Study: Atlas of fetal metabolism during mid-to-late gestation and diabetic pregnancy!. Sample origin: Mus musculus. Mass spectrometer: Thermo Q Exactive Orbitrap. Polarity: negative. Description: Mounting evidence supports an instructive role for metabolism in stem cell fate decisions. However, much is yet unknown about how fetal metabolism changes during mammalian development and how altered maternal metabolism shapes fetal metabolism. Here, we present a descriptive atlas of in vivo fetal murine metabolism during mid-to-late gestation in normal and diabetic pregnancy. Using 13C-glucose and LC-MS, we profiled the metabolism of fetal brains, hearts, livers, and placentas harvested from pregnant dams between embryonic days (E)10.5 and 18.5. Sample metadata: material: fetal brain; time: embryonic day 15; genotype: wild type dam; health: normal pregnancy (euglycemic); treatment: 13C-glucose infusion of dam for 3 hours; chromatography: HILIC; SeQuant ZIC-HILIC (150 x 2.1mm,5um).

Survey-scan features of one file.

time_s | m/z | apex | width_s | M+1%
169 | 255.047 | 1.4e4 | 13 | -
169 | 158.117 | 1.2e4 | 31 | -
173 | 113.034 | 1.0e5 | 28 | -
173 | 217.118 | 6.9e4 | 48 | -
173 | 184.967 | 6.2e4 | 184 | -
173 | 182.930 | 3.9e4 | 92 | -
173 | 106.942 | 3.6e4 | 28 | -
173 | 173.956 | 2.3e4 | 105 | -
173 | 210.043 | 1.7e4 | 35 | -
176 | 217.003 | 2.5e5 | 38 | -
176 | 192.032 | 6.8e4 | 45 | 17
176 | 160.096 | 3.0e4 | 44 | -
176 | 119.070 | 2.0e4 | 29 | -
176 | 195.042 | 1.9e4 | 25 | -
176 | 206.949 | 1.7e4 | 89 | -
176 | 258.145 | 1.2e4 | 28 | -
176 | 219.939 | 1.2e4 | 16 | -
179 | 182.955 | 1.0e5 | 137 | -
179 | 219.000 | 7.9e4 | 38 | -
179 | 133.990 | 7.9e4 | 29 | -
179 | 158.044 | 5.4e4 | 38 | -
179 | 252.087 | 4.1e4 | 41 | -
179 | 223.075 | 4.0e4 | 51 | -
179 | 197.962 | 3.8e4 | 25 | -
179 | 215.103 | 3.3e4 | 51 | -
179 | 184.934 | 3.0e4 | 54 | -
179 | 152.045 | 2.7e4 | 35 | -
179 | 292.139 | 2.7e4 | 45 | -
179 | 230.139 | 2.6e4 | 44 | -
179 | 284.088 | 2.3e4 | 41 | -
179 | 460.192 | 2.2e4 | 22 | -
179 | 89.050 | 1.8e4 | 38 | -
179 | 103.012 | 1.8e4 | 51 | -
179 | 129.999 | 1.7e4 | 108 | -
179 | 397.171 | 1.7e4 | 19 | -
179 | 314.135 | 1.6e4 | 51 | -
179 | 167.045 | 1.6e4 | 48 | -
179 | 390.096 | 1.5e4 | 19 | -
179 | 199.959 | 1.3e4 | 12 | -
182 | 227.066 | 1.4e5 | 29 | 12
182 | 309.112 | 4.7e4 | 48 | -
182 | 290.062 | 4.5e4 | 35 | -
182 | 182.996 | 4.4e4 | 181 | -
182 | 255.088 | 3.4e4 | 48 | -
182 | 184.951 | 3.0e4 | 124 | -
182 | 222.076 | 2.9e4 | 48 | -
182 | 281.088 | 2.8e4 | 41 | -
182 | 263.043 | 2.6e4 | 29 | -
182 | 186.149 | 2.5e4 | 48 | -
182 | 261.043 | 1.5e4 | 38 | -
182 | 249.049 | 1.5e4 | 19 | -
182 | 445.077 | 1.5e4 | 16 | -
182 | 184.992 | 1.5e4 | 32 | -
182 | 462.092 | 1.5e4 | 19 | -
182 | 325.106 | 1.4e4 | 32 | -
185 | 446.176 | 1.2e5 | 28 | 18
185 | 182.938 | 9.5e4 | 25 | -
185 | 218.070 | 5.3e4 | 13 | -
185 | 111.007 | 3.1e4 | 38 | -
185 | 310.115 | 2.7e4 | 41 | -
185 | 138.018 | 2.2e4 | 259 | -
185 | 282.102 | 2.2e4 | 32 | -
185 | 136.990 | 2.0e4 | 89 | -
188 | 704.391 | 6.2e4 | 25 | 50
188 | 436.113 | 4.4e4 | 28 | -
188 | 149.045 | 3.8e4 | 38 | -
188 | 182.045 | 2.8e4 | 35 | -
188 | 166.060 | 1.9e4 | 28 | -
188 | 103.050 | 1.8e4 | 25 | -
188 | 103.066 | 1.6e4 | 44 | -
188 | 438.110 | 1.5e4 | 19 | -
191 | 218.113 | 5.6e4 | 45 | -
191 | 218.065 | 5.4e4 | 19 | -
191 | 254.079 | 4.5e4 | 35 | -
191 | 218.111 | 4.3e4 | 45 | -
191 | 218.019 | 3.6e4 | 57 | -
191 | 381.132 | 2.8e4 | 28 | -
191 | 138.986 | 2.0e4 | 105 | -
191 | 186.039 | 1.7e4 | 29 | -
191 | 200.002 | 1.7e4 | 115 | -
191 | 201.087 | 1.4e4 | 38 | -
191 | 346.048 | 1.4e4 | 25 | -
191 | 186.076 | 1.2e4 | 22 | -
195 | 281.098 | 2.1e5 | 38 | -
195 | 163.070 | 1.0e5 | 41 | 16
195 | 163.017 | 9.8e4 | 29 | -
195 | 146.081 | 4.6e4 | 45 | -
195 | 456.234 | 3.8e4 | 38 | -
195 | 162.067 | 3.3e4 | 76 | -
195 | 445.198 | 3.0e4 | 32 | -
195 | 459.194 | 2.8e4 | 35 | -
195 | 256.058 | 2.6e4 | 45 | -
195 | 136.006 | 1.9e4 | 22 | -
195 | 166.080 | 1.7e4 | 25 | -
195 | 182.998 | 1.6e4 | 16 | -
195 | 237.054 | 1.5e4 | 29 | -
195 | 382.181 | 1.4e4 | 16 | -
195 | 171.076 | 1.3e4 | 83 | -
195 | 100.039 | 1.3e4 | 73 | -
198 | 240.084 | 2.4e5 | 45 | 10
198 | 392.067 | 1.9e5 | 32 | 16
198 | 183.028 | 9.7e4 | 38 | -
198 | 182.955 | 9.5e4 | 107 | -
198 | 218.091 | 5.9e4 | 51 | -
198 | 218.187 | 5.9e4 | 35 | -
198 | 259.013 | 4.6e4 | 44 | -
198 | 321.080 | 3.0e4 | 48 | -
198 | 219.100 | 2.8e4 | 38 | -
198 | 197.957 | 2.6e4 | 105 | -
198 | 399.057 | 2.4e4 | 38 | -
198 | 218.059 | 1.9e4 | 38 | -
198 | 256.076 | 1.6e4 | 25 | -
198 | 409.128 | 1.5e4 | 45 | -
198 | 208.028 | 1.4e4 | 16 | -
198 | 137.985 | 1.4e4 | 99 | -
198 | 71.048 | 1.3e4 | 32 | -
198 | 139.974 | 1.2e4 | 70 | -
198 | 152.034 | 1.2e4 | 54 | -
201 | 132.011 | 1.8e5 | 35 | -
201 | 212.001 | 1.3e5 | 19 | -
201 | 322.076 | 1.3e5 | 41 | 14
201 | 400.053 | 1.0e5 | 32 | 17
201 | 429.190 | 7.4e4 | 45 | 20
201 | 218.069 | 6.1e4 | 32 | -
201 | 262.066 | 5.6e4 | 44 | -
201 | 218.094 | 4.7e4 | 51 | -
201 | 243.134 | 4.4e4 | 112 | -
201 | 215.066 | 3.9e4 | 44 | -
201 | 451.172 | 3.3e4 | 41 | -
201 | 336.897 | 3.2e4 | 147 | -
201 | 266.089 | 2.9e4 | 35 | -
201 | 218.088 | 2.2e4 | 51 | -
201 | 151.011 | 2.2e4 | 22 | -
201 | 344.145 | 1.9e4 | 45 | -
201 | 111.049 | 1.8e4 | 19 | -
201 | 236.004 | 1.7e4 | 64 | -
201 | 422.035 | 1.6e4 | 26 | -
201 | 179.034 | 1.5e4 | 26 | -
201 | 392.119 | 1.5e4 | 26 | -
201 | 478.030 | 1.4e4 | 16 | -
201 | 195.032 | 1.3e4 | 16 | -
201 | 88.011 | 1.3e4 | 26 | -
201 | 470.044 | 1.2e4 | 19 | -
204 | 180.040 | 6.3e4 | 38 | -
204 | 298.912 | 5.0e4 | 92 | -
204 | 257.077 | 3.5e4 | 35 | -
204 | 207.086 | 2.0e4 | 35 | -
204 | 244.099 | 1.9e4 | 42 | -
204 | 257.924 | 1.9e4 | 79 | -
204 | 218.145 | 1.9e4 | 48 | -
204 | 157.060 | 1.8e4 | 83 | -
204 | 363.140 | 1.8e4 | 16 | -
204 | 114.018 | 1.5e4 | 45 | -
204 | 94.991 | 1.5e4 | 26 | -
204 | 177.039 | 1.3e4 | 29 | -
204 | 344.058 | 1.3e4 | 22 | -
204 | 194.939 | 1.2e4 | 70 | -
207 | 180.032 | 1.0e5 | 48 | -
207 | 182.896 | 1.0e5 | 32 | -
207 | 144.029 | 7.5e4 | 42 | 13
207 | 188.055 | 4.6e4 | 89 | -
207 | 243.080 | 4.0e4 | 51 | -
207 | 218.134 | 2.4e4 | 26 | -
207 | 134.972 | 1.7e4 | 61 | -
207 | 221.029 | 1.7e4 | 32 | -
211 | 198.953 | 8.5e4 | 163 | -
211 | 88.039 | 7.7e4 | 51 | -
211 | 218.015 | 5.4e4 | 32 | -
211 | 409.182 | 3.7e4 | 25 | 31
211 | 167.014 | 2.7e4 | 22 | -
211 | 166.045 | 2.5e4 | 96 | -
211 | 133.060 | 2.4e4 | 38 | -
211 | 430.095 | 1.8e4 | 19 | -
211 | 169.061 | 1.6e4 | 38 | -
214 | 164.001 | 1.7e5 | 32 | -
214 | 408.114 | 6.9e4 | 26 | -
214 | 256.093 | 4.0e4 | 42 | -
214 | 120.995 | 3.8e4 | 35 | -
214 | 394.091 | 3.3e4 | 54 | -
214 | 250.978 | 1.4e4 | 22 | -
214 | 362.968 | 1.3e4 | 22 | -
217 | 166.024 | 5.4e4 | 26 | -
217 | 165.960 | 4.9e4 | 16 | -
217 | 110.974 | 3.9e4 | 19 | -
217 | 165.996 | 2.8e4 | 108 | -
217 | 407.109 | 2.1e4 | 22 | -
217 | 184.968 | 2.0e4 | 76 | -
217 | 277.930 | 1.2e4 | 45 | -
220 | 134.046 | 2.5e5 | 48 | -
220 | 379.014 | 1.8e5 | 29 | 16
220 | 190.017 | 1.6e5 | 41 | -
220 | 166.072 | 5.7e4 | 19 | -
220 | 144.065 | 4.4e4 | 54 | -
220 | 210.985 | 4.0e4 | 54 | -
220 | 112.039 | 3.5e4 | 92 | -
220 | 400.090 | 3.3e4 | 54 | -
220 | 417.959 | 3.2e4 | 26 | -
220 | 227.991 | 3.1e4 | 32 | -
220 | 489.101 | 2.3e4 | 19 | -
220 | 357.096 | 2.2e4 | 22 | -
220 | 340.982 | 2.1e4 | 26 | -
220 | 182.943 | 1.9e4 | 32 | -
220 | 371.036 | 1.7e4 | 19 | -
220 | 306.026 | 1.6e4 | 19 | -
220 | 378.010 | 1.4e4 | 16 | -
220 | 166.004 | 1.4e4 | 19 | -
224 | 193.081 | 1.8e5 | 44 | -
224 | 187.999 | 1.2e5 | 35 | -
224 | 377.104 | 6.6e4 | 29 | -
224 | 167.016 | 5.2e4 | 25 | -
224 | 355.024 | 3.7e4 | 25 | -
224 | 147.065 | 3.2e4 | 61 | -
224 | 100.003 | 3.2e4 | 29 | -
224 | 370.954 | 2.6e4 | 29 | -
224 | 170.019 | 2.5e4 | 35 | -
224 | 72.992 | 2.4e4 | 32 | -
224 | 94.955 | 1.9e4 | 102 | -
224 | 461.966 | 1.9e4 | 22 | -
224 | 355.060 | 1.8e4 | 26 | -
224 | 174.055 | 1.6e4 | 19 | -
224 | 249.999 | 1.3e4 | 16 | -
224 | 422.073 | 1.2e4 | 19 | -
227 | 79.955 | 9.8e4 | 51 | -
227 | 105.045 | 9.3e4 | 32 | -
227 | 327.084 | 3.2e4 | 45 | -
227 | 411.107 | 3.1e4 | 45 | -
227 | 184.953 | 2.4e4 | 86 | -
227 | 218.190 | 2.2e4 | 22 | -
227 | 202.071 | 2.1e4 | 67 | -
227 | 301.071 | 2.1e4 | 19 | -
227 | 443.956 | 2.0e4 | 22 | -
227 | 386.039 | 1.8e4 | 19 | -
227 | 135.028 | 1.5e4 | 86 | -
230 | 339.982 | 1.8e5 | 32 | -
230 | 216.087 | 7.8e4 | 44 | -
230 | 183.041 | 6.9e4 | 41 | -
230 | 165.993 | 6.9e4 | 32 | -
230 | 258.920 | 6.7e4 | 156 | -
230 | 142.049 | 5.7e4 | 51 | -
230 | 276.931 | 5.3e4 | 153 | -
230 | 340.033 | 3.6e4 | 35 | -
230 | 204.032 | 3.0e4 | 41 | -
230 | 251.078 | 1.6e4 | 13 | -
230 | 259.920 | 1.2e4 | 45 | -
233 | 164.057 | 5.5e4 | 38 | -
233 | 74.023 | 3.8e4 | 41 | -
233 | 111.007 | 3.7e4 | 77 | -
233 | 379.171 | 2.7e4 | 22 | -
233 | 163.039 | 2.6e4 | 32 | -
233 | 199.037 | 2.5e4 | 25 | -
233 | 341.978 | 2.0e4 | 26 | -
233 | 185.056 | 1.5e4 | 96 | -
236 | 178.017 | 1.4e5 | 38 | -
236 | 89.010 | 1.1e5 | 13 | -
236 | 71.012 | 9.1e4 | 38 | -
236 | 350.108 | 7.9e4 | 45 | -
236 | 181.026 | 5.6e4 | 44 | -
236 | 166.041 | 5.4e4 | 32 | -
236 | 279.067 | 3.5e4 | 19 | -
236 | 150.022 | 3.4e4 | 35 | -
236 | 82.953 | 3.2e4 | 16 | -
236 | 105.054 | 2.6e4 | 41 | -
239 | 115.002 | 1.1e5 | 137 | -
239 | 147.044 | 9.3e4 | 22 | -
239 | 434.140 | 6.2e4 | 25 | -
239 | 327.022 | 6.2e4 | 19 | -
239 | 338.036 | 5.7e4 | 29 | -
239 | 166.039 | 5.0e4 | 38 | -
239 | 146.023 | 4.9e4 | 196 | -
239 | 165.959 | 4.4e4 | 22 | -
239 | 240.143 | 2.9e4 | 29 | -
239 | 160.024 | 2.8e4 | 159 | -
239 | 232.924 | 2.7e4 | 137 | -
239 | 224.082 | 2.3e4 | 282 | -
239 | 80.010 | 2.1e4 | 121 | -
243 | 90.016 | 1.9e5 | 25 | -
243 | 115.019 | 1.0e5 | 32 | -
243 | 296.099 | 9.9e4 | 35 | -
243 | 192.065 | 8.2e4 | 35 | -
243 | 182.895 | 5.8e4 | 25 | -
243 | 90.030 | 5.8e4 | 25 | -
243 | 192.997 | 5.1e4 | 32 | -
243 | 258.078 | 4.2e4 | 19 | -
243 | 440.096 | 4.2e4 | 25 | -
243 | 434.075 | 4.1e4 | 25 | -
243 | 137.939 | 3.7e4 | 271 | -
243 | 269.978 | 3.5e4 | 29 | -
243 | 167.052 | 2.7e4 | 158 | -
246 | 87.007 | 2.4e5 | 32 | 12
246 | 188.050 | 2.2e5 | 25 | -
246 | 454.148 | 9.2e4 | 29 | -
246 | 425.119 | 8.6e4 | 29 | -
246 | 104.042 | 8.6e4 | 48 | -
246 | 183.026 | 7.3e4 | 76 | -
246 | 93.034 | 7.0e4 | 35 | -
246 | 437.066 | 5.9e4 | 22 | -
246 | 93.037 | 5.6e4 | 32 | -
246 | 179.055 | 5.0e4 | 35 | -
246 | 166.956 | 3.9e4 | 29 | -
246 | 186.972 | 3.8e4 | 25 | -
246 | 110.987 | 3.7e4 | 42 | -
246 | 184.988 | 3.6e4 | 32 | -
246 | 94.989 | 3.2e4 | 83 | -
246 | 476.130 | 3.2e4 | 29 | -
246 | 166.029 | 3.1e4 | 86 | -
246 | 118.029 | 3.1e4 | 29 | -
246 | 137.026 | 3.0e4 | 127 | -
246 | 182.065 | 2.9e4 | 16 | -
246 | 112.016 | 2.8e4 | 25 | -
246 | 210.079 | 2.8e4 | 260 | -
246 | 248.053 | 2.3e4 | 22 | -
249 | 92.010 | 2.5e5 | 38 | -
249 | 224.021 | 1.8e5 | 32 | 13
249 | 265.043 | 1.7e5 | 29 | -
249 | 462.171 | 9.4e4 | 32 | -
249 | 222.015 | 8.2e4 | 25 | -
249 | 223.018 | 6.5e4 | 19 | -
249 | 201.056 | 4.9e4 | 25 | -
249 | 305.036 | 4.8e4 | 25 | -
249 | 344.088 | 4.7e4 | 22 | -
249 | 425.012 | 4.6e4 | 29 | -
249 | 327.043 | 4.5e4 | 25 | -
249 | 133.030 | 4.5e4 | 29 | -
249 | 211.007 | 3.7e4 | 29 | -
249 | 340.082 | 2.7e4 | 19 | -
252 | 90.035 | 2.5e5 | 25 | 13
252 | 288.985 | 2.3e5 | 32 | 13
252 | 433.072 | 1.9e5 | 35 | -
252 | 404.130 | 1.8e5 | 29 | 28
252 | 270.975 | 1.3e5 | 32 | -
252 | 341.078 | 1.1e5 | 29 | 25
252 | 333.093 | 8.4e4 | 25 | -
252 | 73.028 | 7.8e4 | 89 | -
252 | 90.014 | 7.1e4 | 22 | -
252 | 174.039 | 5.7e4 | 35 | -
252 | 487.130 | 4.9e4 | 25 | -
252 | 239.039 | 4.8e4 | 29 | -
252 | 145.013 | 4.5e4 | 45 | -
252 | 278.069 | 4.4e4 | 35 | -
252 | 187.068 | 3.4e4 | 25 | -
252 | 286.067 | 3.4e4 | 32 | -
252 | 316.120 | 2.8e4 | 25 | -
252 | 110.023 | 2.6e4 | 86 | -
252 | 366.962 | 2.3e4 | 25 | -
252 | 235.081 | 2.1e4 | 22 | -
255 | 223.038 | 1.2e5 | 32 | -
255 | 435.088 | 1.2e5 | 35 | -
255 | 217.034 | 1.0e5 | 29 | -
255 | 291.995 | 7.1e4 | 29 | -
255 | 287.989 | 6.8e4 | 32 | -
255 | 233.083 | 6.7e4 | 26 | -
255 | 481.192 | 6.2e4 | 32 | -
255 | 328.044 | 3.9e4 | 41 | -
255 | 188.060 | 3.8e4 | 16 | -
255 | 273.985 | 3.2e4 | 29 | -
255 | 114.023 | 3.0e4 | 19 | -
255 | 110.034 | 2.3e4 | 48 | -
255 | 152.070 | 2.2e4 | 95 | -
255 | 164.954 | 1.8e4 | 137 | -
258 | 94.049 | 1.1e5 | 26 | -
258 | 182.937 | 1.1e5 | 48 | -
258 | 379.099 | 9.3e4 | 16 | -
258 | 413.166 | 7.9e4 | 32 | -
258 | 92.046 | 6.9e4 | 22 | -
258 | 174.076 | 4.6e4 | 42 | -
258 | 149.054 | 3.8e4 | 16 | -
258 | 99.007 | 3.5e4 | 67 | -
258 | 113.025 | 3.3e4 | 64 | -
258 | 293.051 | 2.1e4 | 16 | -
258 | 386.181 | 1.6e4 | 13 | -
262 | 92.057 | 2.0e5 | 42 | -
262 | 374.155 | 1.7e5 | 16 | 20
262 | 157.012 | 1.3e5 | 29 | -
262 | 279.038 | 1.3e5 | 32 | -
262 | 226.082 | 8.9e4 | 32 | -
262 | 346.118 | 5.6e4 | 32 | -
262 | 339.049 | 5.0e4 | 13 | -
262 | 281.035 | 4.2e4 | 32 | -
262 | 197.004 | 3.5e4 | 19 | -
262 | 93.045 | 3.2e4 | 26 | -
262 | 361.149 | 2.7e4 | 86 | -
262 | 324.073 | 2.6e4 | 22 | -
262 | 254.248 | 2.4e4 | 57 | -
262 | 415.065 | 2.2e4 | 13 | -
262 | 78.994 | 2.1e4 | 19 | -
262 | 159.028 | 1.9e4 | 41 | -
262 | 253.118 | 1.8e4 | 13 | -
262 | 347.110 | 1.8e4 | 16 | -
265 | 372.104 | 2.2e5 | 19 | 27
265 | 182.898 | 1.1e5 | 117 | -
265 | 79.956 | 8.2e4 | 51 | -
265 | 325.966 | 6.5e4 | 23 | -
265 | 398.087 | 5.4e4 | 16 | -
265 | 461.151 | 4.9e4 | 13 | -
265 | 217.051 | 4.4e4 | 23 | -
265 | 304.051 | 4.0e4 | 26 | -
265 | 451.146 | 3.9e4 | 19 | -
265 | 231.098 | 2.6e4 | 29 | -
265 | 136.027 | 2.6e4 | 29 | -
265 | 144.044 | 2.3e4 | 19 | -
